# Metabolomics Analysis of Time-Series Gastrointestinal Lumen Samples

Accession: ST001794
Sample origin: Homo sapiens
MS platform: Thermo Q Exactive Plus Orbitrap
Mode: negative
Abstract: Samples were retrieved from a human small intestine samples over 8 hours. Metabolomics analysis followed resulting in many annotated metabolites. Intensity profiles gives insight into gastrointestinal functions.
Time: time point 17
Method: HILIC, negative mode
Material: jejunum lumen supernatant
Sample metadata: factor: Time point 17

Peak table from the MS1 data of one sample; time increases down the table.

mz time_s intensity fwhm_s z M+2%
181.049 305 1.2e5 18 - -
199.804 305 7.8e4 4 - -
89.038 305 2.9e5 2 - -
560.318 305 9.4e4 7 - -
135.025 305 2.9e5 7 - -
301.626 305 1.7e5 2 2 -
135.025 305 3.0e5 1 - -
112.050 305 1.9e5 1 - -
243.061 306 3.6e5 3 1 -
289.066 306 1.3e5 3 - -
219.067 306 1.0e5 4 - -
333.093 306 2.3e5 3 1 -
279.038 306 1.9e5 3 1 36
188.044 306 1.8e5 19 1 -
536.267 306 7.7e4 3 1 -
208.060 307 3.3e5 5 1 -
555.298 307 1.4e5 2 1 -
100.932 307 5.5e5 3 - -
61.987 307 2.3e5 6 - -
103.002 307 1.3e5 16 - -
114.023 308 4.2e5 2 - -
134.893 308 1.1e5 5 - -
134.029 308 1.1e5 16 - -
135.025 308 4.1e5 4 - -
114.023 308 3.8e5 4 - -
112.984 308 3.5e5 25 - -
323.621 309 8.6e4 4 2 -
224.061 309 1.5e5 2 2 -
140.984 309 7.5e4 2 - -
504.332 310 1.6e5 4 1 -
498.279 310 1.5e5 2 - -
100.932 310 5.8e5 2 - -
133.030 310 1.9e5 13 - -
179.032 310 9.7e4 19 - -
132.866 311 6.0e5 2 - -
114.023 311 4.0e5 1 - -
100.932 312 5.7e5 2 - -
446.290 312 3.4e5 6 1 -
115.919 312 2.3e5 14 - -
91.027 312 1.6e5 1 - -
138.018 312 8.4e4 24 - -
140.984 313 9.2e4 8 - -
84.007 313 9.0e4 17 - -
165.018 314 1.1e5 18 - -
311.167 314 8.8e4 28 1 -
448.276 314 7.6e4 5 - -
87.007 314 1.5e5 4 - -
100.932 314 6.1e5 3 - -
116.927 314 2.0e5 15 - -
243.967 314 4.6e5 30 - -
135.025 314 3.5e5 1 - -
390.238 314 1.3e5 3 1 -
160.934 314 8.4e4 24 - -
99.924 314 7.3e4 17 - -
61.987 315 2.1e5 6 - -
229.951 315 2.0e5 13 - -
146.981 315 1.1e5 4 - -
91.027 315 1.5e5 7 - -
224.562 315 9.2e4 4 - -
61.987 316 2.5e5 5 - -
136.861 316 2.4e5 22 - -
114.023 316 3.6e5 9 - -
116.927 316 2.4e5 7 - -
133.030 316 2.0e5 3 - -
524.267 316 1.3e5 3 1 -
235.044 316 8.9e4 14 - -
201.037 316 3.9e5 8 - -
135.025 316 3.3e5 3 - -
103.002 316 1.1e5 13 - -
506.263 316 1.0e5 5 - -
192.997 317 1.6e5 9 - -
90.026 317 7.0e5 9 - -
100.932 317 5.1e5 3 - -
224.061 318 3.4e5 4 - -
197.807 318 5.1e5 3 - -
195.809 318 3.6e5 4 - -
199.804 318 2.1e5 4 - -
115.919 318 1.9e5 11 - -
232.058 318 7.6e4 4 - -
169.832 319 3.2e5 3 - -
160.840 319 3.2e5 3 - -
162.837 319 3.1e5 3 - -
167.835 319 2.7e5 3 - -
512.768 319 2.5e5 2 1 -
128.067 319 1.4e5 3 - -
254.622 319 1.3e5 3 2 -
164.835 319 8.0e4 3 - -
171.830 319 1.8e5 3 - -
257.818 319 1.3e5 3 - -
510.251 319 6.1e5 3 1 -
100.932 319 4.9e5 11 - -
534.249 319 2.7e5 3 1 -
375.201 319 1.4e5 4 1 -
515.265 319 1.3e5 3 - -
75.007 320 1.0e5 33 - -
87.007 320 3.3e5 2 - -
89.037 320 1.5e5 1 - -
241.118 321 2.8e5 3 1 -
615.367 321 8.0e4 3 1 -
140.984 321 7.4e4 2 - -
203.159 322 3.7e5 4 1 -
201.037 322 6.6e5 8 1 -
291.211 322 1.2e5 3 - -
516.292 322 7.7e4 9 - -
116.024 322 7.4e4 2 - -
282.155 322 4.1e5 3 1 -
462.285 322 2.3e5 4 1 -
238.128 322 1.8e5 3 1 -
133.049 322 1.2e5 28 - -
140.984 322 8.1e4 1 - -
87.007 322 6.0e5 4 - -
229.951 322 2.7e5 9 - -
157.010 322 2.3e5 9 1 -
186.921 323 1.0e5 18 - -
199.021 323 7.5e4 4 - -
225.068 323 1.3e5 4 - -
188.919 323 7.6e4 18 - -
135.026 323 2.5e5 2 1 4
449.253 324 1.5e5 3 1 -
114.023 324 2.8e5 2 - -
140.984 324 7.6e4 2 - -
116.927 324 1.9e5 2 - -
506.310 324 9.6e4 2 1 -
235.044 324 9.3e4 9 - -
504.332 325 5.5e5 3 1 6
61.987 325 1.9e5 5 - -
90.026 325 6.1e5 5 - -
135.025 325 2.7e5 2 - -
116.927 326 2.2e5 1 - -
61.987 326 2.0e5 1 - -
140.984 326 8.6e4 3 - -
84.007 326 7.7e4 10 - -
146.981 326 9.6e4 7 - -
612.329 326 1.7e5 3 1 12
61.987 326 1.9e5 3 - -
133.030 326 1.7e5 2 - -
138.018 326 8.1e4 5 - -
588.329 327 6.7e5 3 1 -
116.927 327 2.1e5 3 - -
192.997 327 1.5e5 9 - -
114.023 327 2.6e5 4 - -
171.945 327 2.0e5 11 - -
590.345 327 1.3e5 3 1 12
135.025 328 2.7e5 2 - -
87.007 328 2.9e5 2 - -
191.055 328 2.4e5 10 - -
300.637 328 2.1e5 3 2 -
134.863 328 5.5e5 21 - -
160.840 328 1.6e5 6 - -
162.838 328 1.5e5 6 - -
586.313 328 1.4e5 2 1 -
197.807 329 1.8e5 1 - -
195.809 329 1.3e5 1 - -
255.821 329 9.3e4 1 - -
199.804 329 9.0e4 1 - -
257.818 329 8.1e4 1 - -
169.832 329 2.7e5 2 - -
167.835 329 2.3e5 2 - -
171.830 329 1.3e5 1 - -
134.893 330 9.5e4 2 - -
100.932 330 4.9e5 3 - -
347.170 330 2.7e5 3 - -
566.276 330 1.2e5 2 - -
498.232 331 4.3e5 4 - -
498.220 331 2.8e5 3 - -
246.074 331 1.0e5 3 - -
540.330 331 1.9e5 2 - -
239.076 331 1.2e5 3 - -
125.071 331 1.1e5 3 - -
495.233 331 1.3e5 1 - -
501.370 331 1.0e5 1 - -
554.314 331 1.9e5 3 - -
482.256 332 7.8e4 2 - -
499.247 332 4.1e5 3 - -
124.825 332 3.2e5 4 - -
65.013 332 2.3e5 10 - -
116.024 332 1.2e5 43 - -
598.213 332 9.5e4 4 - -
124.822 332 6.6e5 4 - -
480.277 332 1.7e5 4 - -
304.210 332 1.1e5 3 - -
215.009 332 1.0e5 76 - -
125.073 332 1.3e5 4 - -
495.238 332 1.2e5 2 - -
501.367 333 1.3e5 1 - -
464.300 333 4.0e5 3 1 -
588.329 333 9.1e4 2 1 -
496.273 334 6.1e5 3 1 -
169.832 334 2.1e5 3 - -
167.835 334 1.8e5 3 - -
450.312 334 8.5e4 18 - -
171.830 334 1.0e5 3 - -
90.026 334 4.0e5 1 - -
112.984 334 2.6e5 3 - -
115.019 335 6.9e5 2 - -
164.056 335 2.2e5 3 - -
197.806 335 1.1e5 2 - -
195.809 335 8.2e4 2 - -
162.837 335 7.8e4 2 - -
160.840 335 8.1e4 3 - -
